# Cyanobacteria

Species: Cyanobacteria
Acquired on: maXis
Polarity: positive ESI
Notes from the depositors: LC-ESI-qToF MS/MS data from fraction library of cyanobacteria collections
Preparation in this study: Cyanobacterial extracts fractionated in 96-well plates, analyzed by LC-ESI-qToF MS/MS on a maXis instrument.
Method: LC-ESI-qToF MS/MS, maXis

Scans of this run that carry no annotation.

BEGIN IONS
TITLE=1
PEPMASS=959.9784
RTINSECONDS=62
666.9984 6
866.7335 8
868.6271 8
904.1556 6
959.9645 100
END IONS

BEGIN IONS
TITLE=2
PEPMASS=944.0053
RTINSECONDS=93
279.2021 85
610.7919 98
759.6613 100
802.4827 76
803.9915 57
820.4155 76
840.1263 83
875.6558 78
931.8571 85
END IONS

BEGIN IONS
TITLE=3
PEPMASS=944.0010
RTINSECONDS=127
437.8695 11
468.8478 8
724.2671 6
751.1766 6
772.1370 5
816.0941 6
820.1645 5
823.6680 7
847.9264 7
877.6475 6
897.3206 5
943.9901 100
END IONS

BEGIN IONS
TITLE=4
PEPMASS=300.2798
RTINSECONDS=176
121.0661 2
134.9551 2
140.1441 6
174.0488 2
179.9641 2
221.1104 2
237.9705 3
247.0630 2
250.0576 2
257.2540 2
262.1831 2
263.7328 3
264.7255 2
300.2769 100
END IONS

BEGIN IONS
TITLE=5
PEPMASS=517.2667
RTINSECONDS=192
185.0419 4
239.0891 3
273.1328 3
275.0724 4
331.0994 5
350.0804 4
357.1417 3
373.1408 4
401.1804 5
431.1873 3
443.1848 35
444.1935 9
499.2507 6
517.2628 100
END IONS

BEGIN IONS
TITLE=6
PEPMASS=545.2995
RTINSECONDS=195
184.0327 2
331.0984 9
332.0981 2
345.1133 2
387.1647 2
401.1761 4
430.2125 3
471.2177 15
472.2215 3
473.2222 2
499.0073 2
527.2871 2
543.2802 2
545.2932 100
END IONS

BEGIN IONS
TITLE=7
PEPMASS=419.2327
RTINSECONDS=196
95.0837 9
125.0935 8
135.1100 9
150.0000 8
240.0875 8
255.1505 9
257.1714 100
258.1779 9
275.1169 9
324.2391 8
383.2099 8
401.2103 18
417.2082 10
417.2574 8
END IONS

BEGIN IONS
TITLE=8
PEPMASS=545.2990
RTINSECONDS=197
157.0462 4
185.0417 2
201.0347 3
331.1009 11
332.1042 2
345.1164 2
373.1465 3
387.1601 4
462.2011 2
471.2200 15
472.2225 5
473.2236 2
527.2848 2
545.2932 100
END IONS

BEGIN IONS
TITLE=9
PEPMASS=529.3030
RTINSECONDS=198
109.0650 3
140.9887 4
184.0712 5
191.1053 4
259.0780 4
329.1903 4
355.1400 4
365.0731 4
421.9127 4
490.2366 4
513.1691 4
526.3079 5
527.2820 68
529.2974 100
END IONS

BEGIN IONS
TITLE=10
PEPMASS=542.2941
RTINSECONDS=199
157.0452 8
185.0405 17
203.0482 9
257.1748 16
259.0831 10
272.1220 9
331.0981 59
373.1427 11
387.1610 18
401.1838 11
459.2214 9
471.2182 100
472.2241 20
527.2802 18
END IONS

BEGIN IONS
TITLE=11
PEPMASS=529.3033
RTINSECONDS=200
197.0414 4
302.1538 4
322.0672 4
365.2708 5
426.8821 4
448.2047 4
479.4487 4
491.2480 4
508.3058 5
526.3060 5
527.2836 100
529.2993 97
END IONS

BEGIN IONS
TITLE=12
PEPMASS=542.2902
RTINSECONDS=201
184.0313 15
185.0411 18
201.0381 30
259.0774 13
331.0991 74
332.1029 13
359.1330 13
387.1629 26
401.1779 11
459.2151 20
471.2187 100
472.2190 32
498.4938 14
527.2758 15
END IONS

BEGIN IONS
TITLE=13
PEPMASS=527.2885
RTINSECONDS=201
133.0611 2
154.9767 2
259.0790 2
304.1324 2
334.0676 2
336.1662 2
339.1469 2
365.2329 2
439.8585 2
457.7014 2
458.3871 2
492.3045 2
525.2692 2
527.2822 100
END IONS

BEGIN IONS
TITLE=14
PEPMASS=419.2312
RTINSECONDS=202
95.0894 5
147.1107 6
167.1444 6
183.1320 7
201.1495 5
257.1733 100
258.1754 12
259.1583 6
272.1255 12
327.1791 5
365.1947 6
385.2108 5
401.2155 7
419.2249 11
END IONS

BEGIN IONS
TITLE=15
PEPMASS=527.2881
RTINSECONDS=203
113.9874 1
203.0505 2
257.1752 1
272.1209 1
315.8679 1
317.1746 1
326.2418 1
332.2404 1
446.8826 1
464.1709 1
469.0161 1
486.5479 1
525.2717 2
527.2821 100
END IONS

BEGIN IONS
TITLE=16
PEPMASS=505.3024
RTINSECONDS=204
135.1137 6
136.1223 7
151.1503 8
195.1462 6
215.1798 6
223.2022 6
251.2027 27
252.1999 7
257.1711 17
325.2361 100
326.2441 20
487.2965 11
488.3021 8
505.3019 7
END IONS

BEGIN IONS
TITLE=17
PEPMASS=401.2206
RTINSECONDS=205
129.0623 7
166.1270 9
171.0655 7
183.0679 8
183.1376 13
201.1466 11
238.0931 8
257.1738 20
272.1263 8
285.2575 8
340.1337 7
368.9660 7
383.2046 17
401.2174 100
END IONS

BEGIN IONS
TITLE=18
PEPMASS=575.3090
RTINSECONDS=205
232.0178 13
333.0775 20
348.0974 23
389.1343 24
401.1717 26
417.2196 13
471.2200 13
472.2282 13
473.1973 48
474.1991 25
501.2313 34
516.7867 12
557.2919 14
575.3023 100
END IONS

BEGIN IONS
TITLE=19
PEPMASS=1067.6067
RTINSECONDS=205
471.2191 18
472.2183 5
545.2939 100
546.2946 25
547.3023 7
END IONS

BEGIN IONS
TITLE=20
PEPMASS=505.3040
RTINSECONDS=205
147.1113 10
149.1334 11
229.1416 10
251.1985 15
257.1715 22
258.1752 9
285.0733 7
325.2362 100
326.2372 21
327.2401 7
343.2441 7
451.2753 8
469.2737 7
487.2895 10
END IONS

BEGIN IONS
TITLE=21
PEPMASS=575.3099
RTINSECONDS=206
185.0396 6
333.0765 42
334.0829 10
401.1724 16
417.1711 10
418.1692 7
445.1969 8
463.2149 6
471.2190 6
473.1993 64
474.2014 18
501.2308 7
557.2968 10
575.3022 100
END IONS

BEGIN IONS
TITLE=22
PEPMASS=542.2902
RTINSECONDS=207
184.0361 5
185.0419 13
201.0371 8
257.1738 7
327.2505 5
331.0988 37
332.1025 6
373.1447 7
387.1619 9
401.1786 6
443.1863 17
471.2194 100
472.2224 15
527.2809 8
END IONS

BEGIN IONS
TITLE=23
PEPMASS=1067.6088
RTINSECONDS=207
471.2199 11
472.2281 5
527.2769 7
545.2912 100
546.2960 26
547.2979 6
END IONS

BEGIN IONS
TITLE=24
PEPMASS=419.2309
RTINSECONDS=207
95.0842 4
129.0546 4
137.1359 4
165.1268 4
183.1351 6
184.1452 5
199.1342 7
257.1735 100
258.1767 19
259.1826 10
327.1792 11
365.1984 6
401.2145 10
419.2266 5
END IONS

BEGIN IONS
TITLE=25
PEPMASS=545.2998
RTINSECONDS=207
185.0404 4
201.0369 2
275.0746 2
331.0992 9
332.1040 3
373.1461 2
387.1621 2
401.1772 2
430.2155 2
443.1896 2
471.2183 17
472.2213 4
527.2807 2
545.2939 100
END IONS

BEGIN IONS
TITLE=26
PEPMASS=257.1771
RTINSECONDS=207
95.0824 9
147.1144 10
148.9657 7
150.9545 8
165.1268 28
176.9463 7
179.9667 11
181.1235 17
182.1252 10
183.1369 10
184.0615 7
184.1387 8
255.1935 20
257.1737 100
END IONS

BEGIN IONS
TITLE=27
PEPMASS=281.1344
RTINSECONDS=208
131.0030 7
158.9945 15
166.0784 6
203.1036 34
204.1077 9
221.1163 6
224.0800 19
229.0906 16
237.0850 7
238.0967 100
239.0977 7
240.0936 7
272.1258 77
279.1901 19
END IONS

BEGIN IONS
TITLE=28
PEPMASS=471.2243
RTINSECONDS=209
170.1244 10
207.1043 10
231.9541 11
257.0462 10
263.1667 10
282.1899 11
312.6782 9
378.0746 14
379.2132 10
396.0584 10
400.0771 12
461.1910 10
469.2763 20
471.2200 100
END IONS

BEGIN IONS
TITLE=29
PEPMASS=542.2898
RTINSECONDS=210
184.0330 6
185.0404 9
201.0379 8
257.1720 9
259.0797 5
275.0715 12
331.0983 31
373.1442 9
401.1753 7
443.1872 32
444.1895 5
471.2202 100
472.2219 15
527.2806 15
END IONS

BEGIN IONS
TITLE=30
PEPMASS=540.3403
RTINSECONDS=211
219.0262 20
230.1515 20
238.0951 27
243.1595 40
257.1741 82
275.1092 21
307.1545 21
325.1705 27
327.2542 37
329.1963 21
387.1572 22
443.1852 63
447.1601 21
471.2215 100
END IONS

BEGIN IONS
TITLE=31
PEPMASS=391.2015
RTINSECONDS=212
109.0982 7
155.1058 16
179.1133 6
209.1170 6
218.8495 6
229.1427 100
230.1447 18
231.1454 9
246.0918 6
273.0539 6
299.1449 10
305.1120 6
351.2236 6
373.1799 11
END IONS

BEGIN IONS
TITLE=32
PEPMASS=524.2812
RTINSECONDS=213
193.0249 29
217.1861 30
229.1436 28
251.2033 44
312.0942 34
325.2351 100
326.2328 43
331.9283 26
343.2472 28
372.3878 27
414.9302 26
438.8697 32
462.4485 28
490.2997 26
END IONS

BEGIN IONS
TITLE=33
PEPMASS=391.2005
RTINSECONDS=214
109.0996 29
155.1035 14
177.0019 10
216.9749 10
229.1419 100
230.1483 13
264.9357 9
272.1305 10
281.1310 11
299.1445 10
325.1748 10
356.1882 9
371.1751 10
373.1825 18
END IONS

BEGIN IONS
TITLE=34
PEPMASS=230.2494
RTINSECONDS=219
101.0027 11
109.1087 8
123.1112 8
127.0354 9
128.9493 10
133.9073 8
135.9441 9
139.1147 11
146.9540 9
150.0805 8
157.1025 9
169.9740 10
173.1126 8
230.2481 100
END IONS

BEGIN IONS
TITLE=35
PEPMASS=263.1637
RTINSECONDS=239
109.0900 6
139.0458 7
150.9547 8
151.1137 5
156.1088 7
166.9722 6
202.0459 6
205.0958 6
217.0807 6
222.1301 6
233.2292 7
247.1767 5
261.1440 15
263.1607 100
END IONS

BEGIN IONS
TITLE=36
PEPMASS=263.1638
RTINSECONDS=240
121.0638 4
180.9534 4
180.9801 5
187.1310 5
193.1080 4
201.9779 5
202.0420 5
237.0961 5
240.9362 5
241.0475 6
260.2303 8
261.1337 7
261.2407 7
263.1617 100
END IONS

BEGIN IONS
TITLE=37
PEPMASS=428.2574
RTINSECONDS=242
158.9665 8
158.9941 7
171.0025 7
226.9461 9
256.0540 9
262.0765 8
271.2022 8
333.9513 8
350.8830 7
352.1419 8
376.0646 8
408.1955 7
426.1216 9
428.2518 100
END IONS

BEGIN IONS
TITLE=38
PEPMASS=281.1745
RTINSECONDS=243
121.0619 100
166.0970 23
181.0847 9
191.1796 9
207.0979 90
208.1020 27
235.1299 24
236.1297 9
240.1986 9
263.1620 21
272.0848 7
279.1222 9
279.1926 25
281.1722 62
END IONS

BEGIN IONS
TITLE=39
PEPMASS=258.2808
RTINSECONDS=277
110.1131 7
111.0801 8
122.1063 7
154.8778 8
161.1245 7
167.1719 7
169.1188 9
190.1650 7
214.9162 12
218.9321 8
219.0971 9
253.9438 10
256.2575 13
258.2790 100
END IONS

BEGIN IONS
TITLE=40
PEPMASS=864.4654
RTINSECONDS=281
169.1055 8
205.0757 9
235.1265 14
344.2387 9
445.1716 14
596.2604 12
664.3375 8
735.8293 9
752.6831 10
792.4403 13
793.4524 9
849.4767 9
862.4923 48
864.4525 100
END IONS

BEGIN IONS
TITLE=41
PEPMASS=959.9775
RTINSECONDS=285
176.0289 61
289.0789 69
301.1755 67
662.2157 60
675.6562 69
700.7225 61
779.1384 68
789.7802 62
839.2269 79
851.6111 68
861.9520 62
875.1321 86
898.2097 100
900.8183 64
END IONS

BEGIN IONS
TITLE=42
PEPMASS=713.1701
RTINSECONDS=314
431.1186 3
435.1119 3
475.1047 3
575.1480 7
577.1442 3
633.1905 16
634.1943 5
635.1900 11
677.1852 31
678.1830 8
679.1785 12
680.1801 4
693.1716 3
713.1600 100
END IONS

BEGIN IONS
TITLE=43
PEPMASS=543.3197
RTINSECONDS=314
211.0613 5
220.0523 5
279.2020 6
327.2201 5
347.0730 8
451.9157 6
485.0077 6
498.4833 22
507.4985 18
509.9364 7
516.5009 5
519.0109 5
528.9971 5
543.3117 100
END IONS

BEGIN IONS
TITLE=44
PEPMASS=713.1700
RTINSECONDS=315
431.1193 3
432.1189 2
575.1516 7
576.1554 3
577.1538 2
633.1931 15
634.1943 5
635.1917 6
677.1826 23
678.1857 8
679.1823 11
680.1822 4
693.6591 2
713.1608 100
END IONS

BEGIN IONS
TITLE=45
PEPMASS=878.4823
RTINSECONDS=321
325.1694 5
410.1483 4
575.2814 4
593.3699 7
609.2618 7
610.2728 6
652.3308 7
724.3300 10
775.4708 9
776.4631 6
806.4642 42
807.4747 16
808.4651 6
878.4695 100
END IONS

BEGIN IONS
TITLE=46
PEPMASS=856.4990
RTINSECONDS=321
156.1006 18
180.0461 43
243.1689 31
270.2035 11
308.2009 13
357.1275 11
397.3030 45
452.3412 12
511.2599 18
575.3637 14
753.4272 22
754.4322 17
838.4728 16
856.4874 100
END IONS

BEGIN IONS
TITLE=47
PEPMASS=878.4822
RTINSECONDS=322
325.1678 7
343.1788 3
593.3732 3
594.3719 3
609.2692 7
610.2721 3
652.3333 4
690.3398 4
724.3354 8
725.3421 4
806.4633 35
807.4689 20
808.4676 5
878.4691 100
END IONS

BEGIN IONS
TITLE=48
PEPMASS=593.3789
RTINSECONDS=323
235.1296 20
236.1332 4
257.1030 5
275.1147 4
307.1581 7
309.2021 100
310.2047 13
325.1658 11
326.1676 4
343.1779 9
507.2923 4
END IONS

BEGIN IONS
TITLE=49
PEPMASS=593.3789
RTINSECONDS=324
121.0618 4
235.1297 12
257.1001 5
309.2029 100
310.2048 14
325.1684 5
END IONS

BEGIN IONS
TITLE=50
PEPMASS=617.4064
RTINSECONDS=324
215.0986 7
231.0970 6
245.1110 11
246.1080 7
249.0947 7
257.1110 15
280.0802 6
291.1835 7
313.1745 14
331.1837 100
332.1892 16
429.1993 6
529.2834 6
599.3557 6
END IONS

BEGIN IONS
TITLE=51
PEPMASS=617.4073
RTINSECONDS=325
121.0614 5
159.0350 10
173.0564 7
215.0966 7
216.1054 6
245.1102 6
257.1111 31
258.1147 10
271.1264 6
309.1998 7
313.1717 13
329.1634 8
331.1836 100
332.1866 20
END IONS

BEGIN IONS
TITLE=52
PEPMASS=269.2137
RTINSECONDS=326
109.1018 16
121.0998 17
123.1136 14
135.1166 17
155.1037 27
156.1093 12
165.1266 10
205.1894 10
209.1542 10
215.1761 11
223.2036 14
227.0931 11
251.1997 100
252.1997 24
END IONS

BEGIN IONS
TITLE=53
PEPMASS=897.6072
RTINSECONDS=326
239.0946 63
257.1047 69
275.1161 67
307.1575 45
325.1673 100
326.1674 18
331.1868 15
343.1773 91
439.2350 24
507.3003 31
611.3810 97
612.3861 45
613.3918 18
894.4407 16
END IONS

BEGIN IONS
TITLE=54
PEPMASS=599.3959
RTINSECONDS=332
149.0928 20
150.0966 12
207.0990 14
208.1018 11
232.1056 7
232.7701 8
309.2006 100
310.2056 88
311.2088 22
311.2578 7
313.1721 49
314.1747 24
315.1842 9
331.1839 10
END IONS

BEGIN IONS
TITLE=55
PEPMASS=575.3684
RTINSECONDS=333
137.0858 4
207.0956 6
256.2290 4
291.1917 100
292.1940 24
293.1798 6
293.2004 5
309.2010 10
423.7170 4
435.1166 4
END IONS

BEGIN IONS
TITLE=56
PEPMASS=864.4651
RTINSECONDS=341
513.2825 4
638.3141 4
676.3283 7
677.3353 3
682.3281 4
683.3163 4
693.3235 3
694.3146 3
710.3179 10
792.4539 6
793.4614 6
794.4532 4
862.4960 4
864.4530 100
END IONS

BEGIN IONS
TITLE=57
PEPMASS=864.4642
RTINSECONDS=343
595.2516 2
610.3258 2
618.3508 2
676.3223 4
692.3054 4
710.3185 8
711.3207 3
712.3214 2
792.4519 8
793.4484 5
794.4570 2
801.3830 2
862.4799 2
864.4545 100
END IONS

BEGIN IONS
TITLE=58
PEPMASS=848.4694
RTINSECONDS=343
137.1324 7
165.1689 7
399.1499 9
430.1762 6
504.3383 8
523.2268 6
579.2616 31
580.2707 7
597.2812 6
694.3261 31
695.3314 8
696.3087 8
845.4727 7
848.4590 100
END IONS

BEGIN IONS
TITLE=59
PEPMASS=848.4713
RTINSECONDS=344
190.1020 4
328.9865 4
398.1641 5
513.3035 4
579.2644 4
580.2668 6
597.2565 4
694.3246 16
695.3340 7
799.2657 4
833.0639 5
844.4718 6
845.4744 5
848.4596 100
END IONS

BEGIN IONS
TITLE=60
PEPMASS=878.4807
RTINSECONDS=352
133.9856 4
478.1985 4
483.1674 4
609.2648 6
706.3220 4
724.3361 10
725.3309 5
806.4698 8
807.4572 6
808.4770 5
849.4758 4
850.4793 4
874.4948 4
878.4697 100
END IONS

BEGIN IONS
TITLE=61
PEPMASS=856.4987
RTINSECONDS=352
137.1324 20
156.1026 15
180.0461 50
243.1705 20
264.1211 15
270.2078 15
397.3019 21
465.2464 16
493.2524 18
511.2604 14
753.4293 20
838.4724 18
840.4916 16
856.4881 100
END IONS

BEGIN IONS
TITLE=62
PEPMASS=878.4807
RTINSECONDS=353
337.1521 5
575.2944 7
579.3137 6
609.2662 14
611.2712 7
652.3088 6
724.3383 13
725.3340 7
776.4813 6
806.4686 18
807.4719 13
808.4554 5
860.6545 6
878.4704 100
END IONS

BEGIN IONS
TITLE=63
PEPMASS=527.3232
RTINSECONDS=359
261.1107 8
296.1913 8
340.1887 8
368.8819 8
386.9693 8
415.7091 8
416.0419 12
419.1778 10
439.0450 8
464.8210 10
483.1171 10
524.6575 9
525.3214 8
527.3162 100
END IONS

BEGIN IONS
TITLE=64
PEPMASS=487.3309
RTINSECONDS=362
97.1009 11
127.0393 13
155.0089 11
165.0896 11
251.2385 19
313.2715 80
314.2737 11
322.0848 11
325.2745 57
326.2743 22
367.2894 13
467.2726 15
469.3098 13
487.3249 100
END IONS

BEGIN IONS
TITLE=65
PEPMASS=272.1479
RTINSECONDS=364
100.0194 4
111.1136 4
114.1404 5
121.1032 4
147.0280 5
152.9911 5
156.0354 17
158.0294 5
233.0315 5
237.1014 8
251.1217 12
253.2166 7
254.9691 4
272.1454 100
END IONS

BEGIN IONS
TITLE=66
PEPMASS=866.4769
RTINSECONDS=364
158.9640 8
187.1555 8
433.2839 8
448.1844 8
597.2827 16
675.3716 8
676.3392 11
712.3429 10
713.3301 8
761.4428 15
762.4409 12
792.4554 8
864.4458 46
866.4711 100
END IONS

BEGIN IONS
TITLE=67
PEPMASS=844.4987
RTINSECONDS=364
186.0535 55
201.1274 34
313.2099 37
325.2457 32
363.1443 44
397.2996 47
448.1851 39
467.0269 38
527.3209 73
579.2595 100
584.3071 38
694.3297 66
842.5323 35
844.4878 96
END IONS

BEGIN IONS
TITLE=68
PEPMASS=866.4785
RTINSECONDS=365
524.1561 10
597.2838 11
598.2573 10
615.3108 10
712.3391 10
713.3344 11
714.3332 9
746.5960 9
761.4431 14
792.4578 9
862.4233 9
863.4847 16
864.4571 76
866.4676 100
END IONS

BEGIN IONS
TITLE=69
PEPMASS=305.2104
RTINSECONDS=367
161.0182 10
173.0888 9
221.1135 8
258.8961 8
262.1141 10
267.1301 8
271.1266 11
273.1196 8
274.1435 8
294.0609 9
295.0071 9
303.1661 15
303.2339 8
305.2075 100
END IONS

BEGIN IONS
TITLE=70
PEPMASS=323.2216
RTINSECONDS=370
149.0142 8
163.1070 21
182.0928 7
207.0979 100
208.1002 24
235.1299 13
260.8919 7
280.9073 8
289.2106 7
304.6878 7
305.2001 10
306.2183 10
321.2333 13
321.2743 7
END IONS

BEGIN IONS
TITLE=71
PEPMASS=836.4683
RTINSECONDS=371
226.9481 5
394.2657 5
593.2791 24
594.2754 7
606.4164 5
611.2833 5
667.3156 5
682.3194 15
683.3234 9
743.7701 5
760.8843 5
769.3184 5
834.4622 13
836.4579 100
END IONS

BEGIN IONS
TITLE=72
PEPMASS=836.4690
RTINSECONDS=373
226.9525 6
412.1660 4
444.1794 3
484.1870 5
571.2924 3
578.2844 3
593.2749 19
594.2775 9
595.2731 4
638.8395 3
682.3178 10
683.3260 3
834.4380 9
836.4575 100
END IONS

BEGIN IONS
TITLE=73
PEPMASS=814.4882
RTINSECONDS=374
156.1044 11
182.1160 17
276.1080 7
331.1443 7
359.1367 8
371.2873 11
444.1929 13
445.1988 8
456.3386 16
513.2739 9
571.2931 11
572.3178 11
812.4636 16
814.4771 100
END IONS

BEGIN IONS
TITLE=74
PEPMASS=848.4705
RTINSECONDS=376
210.1485 7
221.1285 5
257.0773 8
527.3177 8
579.2498 6
580.2653 6
694.3236 25
695.3265 15
696.3354 6
697.3154 7
698.3093 6
826.9733 6
844.4913 7
848.4606 100
END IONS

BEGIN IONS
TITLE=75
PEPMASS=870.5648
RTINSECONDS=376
316.1722 4
320.1910 5
321.1962 5
328.1967 5
429.2292 5
434.2663 5
460.2712 8
527.3021 6
528.2927 5
562.8198 5
711.3168 5
867.4652 8
868.4585 5
870.5578 100
END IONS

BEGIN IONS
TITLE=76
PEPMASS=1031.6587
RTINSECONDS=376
403.0925 6
525.3097 6
527.3159 100
528.3230 29
529.3290 17
612.2440 6
634.3001 4
652.0370 4
714.1951 5
851.7969 5
936.4684 5
941.4573 4
1022.8457 6
1023.0812 6
END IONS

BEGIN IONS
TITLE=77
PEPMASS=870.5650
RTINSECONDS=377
170.0283 3
275.0835 3
284.1256 4
320.1761 3
321.1353 3
388.2308 3
433.2593 3
460.2777 21
461.2805 4
540.3137 3
795.1808 3
802.1329 3
866.4594 4
870.5541 100
END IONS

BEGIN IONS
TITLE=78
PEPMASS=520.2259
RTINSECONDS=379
198.1095 26
220.0929 24
280.1145 87
343.2791 16
384.2336 16
402.2333 12
484.2428 100
485.2458 22
486.2422 25
487.2393 12
500.1903 21
502.1858 12
517.3210 25
518.1870 15
END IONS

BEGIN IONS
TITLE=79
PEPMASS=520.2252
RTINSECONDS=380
186.1076 6
198.1118 17
220.0945 7
238.1024 8
250.1011 6
280.1121 39
430.2529 6
466.2287 9
468.2346 7
484.2428 40
485.2447 13
486.2370 15
518.1862 15
520.2177 100
END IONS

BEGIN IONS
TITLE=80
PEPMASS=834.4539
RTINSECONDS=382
284.9984 9
328.2036 10
337.2396 9
372.2224 11
441.7970 11
551.1794 9
593.2731 13
594.2985 11
680.3055 57
682.3211 12
698.7366 10
768.7775 12
815.3146 9
834.4434 100
END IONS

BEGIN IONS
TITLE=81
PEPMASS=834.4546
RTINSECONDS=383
103.9507 6
502.2120 6
537.2460 8
660.6794 6
665.9592 7
673.3036 7
680.3075 39
681.3132 8
714.3807 7
717.3362 7
756.1266 6
756.9040 7
771.1526 6
834.4439 100
END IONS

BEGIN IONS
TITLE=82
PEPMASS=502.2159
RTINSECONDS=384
162.1111 9
348.2491 7
384.2293 49
385.2316 8
386.2270 11
406.2084 9
422.2036 13
424.2121 7
466.2303 100
467.2349 27
468.2359 30
469.2383 8
482.2243 25
502.2094 82
END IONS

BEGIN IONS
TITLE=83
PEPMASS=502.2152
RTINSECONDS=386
162.1120 17
348.2509 10
384.2289 59
385.2331 20
386.2274 23
422.2034 20
423.2059 9
466.2325 100
467.2350 27
468.2347 24
482.2246 23
483.2303 9
484.2204 8
502.2099 87
END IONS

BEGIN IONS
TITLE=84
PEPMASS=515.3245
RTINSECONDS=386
185.0349 68
189.0444 100
212.1211 67
268.1117 83
326.1267 92
347.1177 70
376.2888 81
388.8627 67
432.8282 70
436.2220 76
438.9949 81
466.2277 68
484.2361 79
498.1758 100
END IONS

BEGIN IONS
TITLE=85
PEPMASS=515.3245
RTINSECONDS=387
126.0948 2
186.1068 2
214.1025 2
305.1364 2
331.2105 2
361.1889 2
389.2054 2
419.1856 2
458.1552 2
482.2072 3
483.2180 2
484.2361 2
512.3105 2
515.3182 100
END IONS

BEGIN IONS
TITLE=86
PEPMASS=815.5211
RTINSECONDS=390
121.0617 8
243.0914 8
344.2449 10
457.3299 11
599.2145 8
635.4160 10
677.3130 9
704.3839 8
707.3346 8
718.1530 8
733.1813 8
734.3458 8
812.4617 13
815.5113 100
END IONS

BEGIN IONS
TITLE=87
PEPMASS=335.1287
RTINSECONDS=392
226.9498 5
229.9550 5
238.9818 5
241.2517 5
249.0578 7
258.2816 12
278.8534 5
279.0662 5
292.0444 4
293.0554 6
301.8773 5
313.8834 6
333.1434 7
335.1246 100
END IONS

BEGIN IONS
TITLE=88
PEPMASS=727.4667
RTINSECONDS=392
226.9557 8
232.9710 7
243.1380 10
272.1144 8
433.3713 10
458.1874 8
475.1399 7
498.2519 10
527.3010 9
614.0681 7
629.8173 7
666.8133 7
682.4302 9
727.4587 100
END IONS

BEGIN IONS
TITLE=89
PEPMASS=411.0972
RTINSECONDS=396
224.0714 3
251.0026 3
279.1325 3
280.0344 3
294.8843 3
301.1409 8
337.1926 3
337.2339 5
359.2515 3
363.1134 3
364.1382 3
373.0742 3
409.0928 4
411.0930 100
END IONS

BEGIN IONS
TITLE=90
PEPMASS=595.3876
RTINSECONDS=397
279.1923 7
314.2182 9
318.1324 8
319.1450 6
321.2215 10
355.2901 8
446.9794 6
487.8264 7
490.8290 8
498.1849 7
507.1452 7
529.3502 7
577.3089 8
595.3796 100
END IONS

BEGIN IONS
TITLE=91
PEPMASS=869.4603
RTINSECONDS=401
374.2668 13
375.2711 6
410.2424 100
411.2465 22
412.2404 41
413.2483 7
414.2438 4
446.2183 96
447.2226 21
448.2168 34
449.2228 12
450.2137 6
866.4568 5
END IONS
